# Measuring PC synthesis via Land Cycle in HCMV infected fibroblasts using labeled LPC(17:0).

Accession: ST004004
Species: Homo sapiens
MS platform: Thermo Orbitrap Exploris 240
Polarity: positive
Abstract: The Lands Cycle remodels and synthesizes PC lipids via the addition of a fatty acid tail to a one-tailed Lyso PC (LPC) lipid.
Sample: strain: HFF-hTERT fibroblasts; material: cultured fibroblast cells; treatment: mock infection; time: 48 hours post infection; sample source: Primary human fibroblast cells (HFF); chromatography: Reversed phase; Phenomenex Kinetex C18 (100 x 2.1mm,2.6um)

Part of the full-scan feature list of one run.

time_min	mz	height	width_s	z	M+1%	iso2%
5.27	704.4866	2.6e5	11	-	-	-
5.27	648.4236	2.6e5	9	1	37	-
5.27	292.2611	2.0e5	7	1	20	-
5.27	550.3866	1.5e5	8	1	33	-
5.27	708.4816	9.9e4	10	1	49	-
5.27	598.4888	9.7e4	6	1	33	-
5.27	622.5155	7.9e4	13	-	-	-
5.28	438.3942	2.3e5	9	-	-	-
5.28	608.3925	2.0e5	10	1	41	-
5.28	594.3770	8.4e4	8	-	-	-
5.29	706.4659	1.5e5	8	1	42	-
5.29	374.2904	6.8e4	5	-	-	-
5.29	693.4878	5.6e4	11	-	-	-
5.29	726.4924	5.5e4	7	1	35	-
5.31	554.4626	9.9e4	6	1	51	-
5.32	379.2820	7.0e5	7	1	23	-
5.32	357.3001	4.3e5	6	1	23	-
5.32	265.2526	2.4e5	13	1	18	-
5.32	303.2893	8.6e4	7	-	-	-
5.32	703.5386	7.9e4	10	-	-	-
5.32	725.5208	6.3e4	5	2	61	-
5.32	458.4204	5.4e4	7	-	-	-
5.33	678.4708	3.4e5	21	-	-	-
5.33	696.4815	2.9e5	8	-	-	-
5.33	339.2894	2.8e5	7	1	25	-
5.33	415.1441	2.4e5	6	1	33	-
5.33	408.3685	9.7e4	6	-	-	-
5.33	374.3266	8.8e4	7	1	30	-
5.33	400.3225	6.9e4	6	-	-	-
5.33	437.4104	5.9e4	7	1	34	-
5.33	405.2783	5.8e4	7	-	-	-
5.34	413.3238	5.1e5	7	1	31	5
5.34	439.3199	6.6e4	8	-	-	-
5.34	703.5083	6.1e4	4	2	63	-
5.35	391.3420	2.6e5	6	1	22	-
5.35	510.4365	7.8e4	6	-	-	-
5.35	533.2798	7.3e4	6	1	31	-
5.36	679.4740	1.4e5	21	1	27	-
5.36	697.4847	1.1e5	8	-	-	-
5.36	681.4952	9.3e4	4	2	82	-
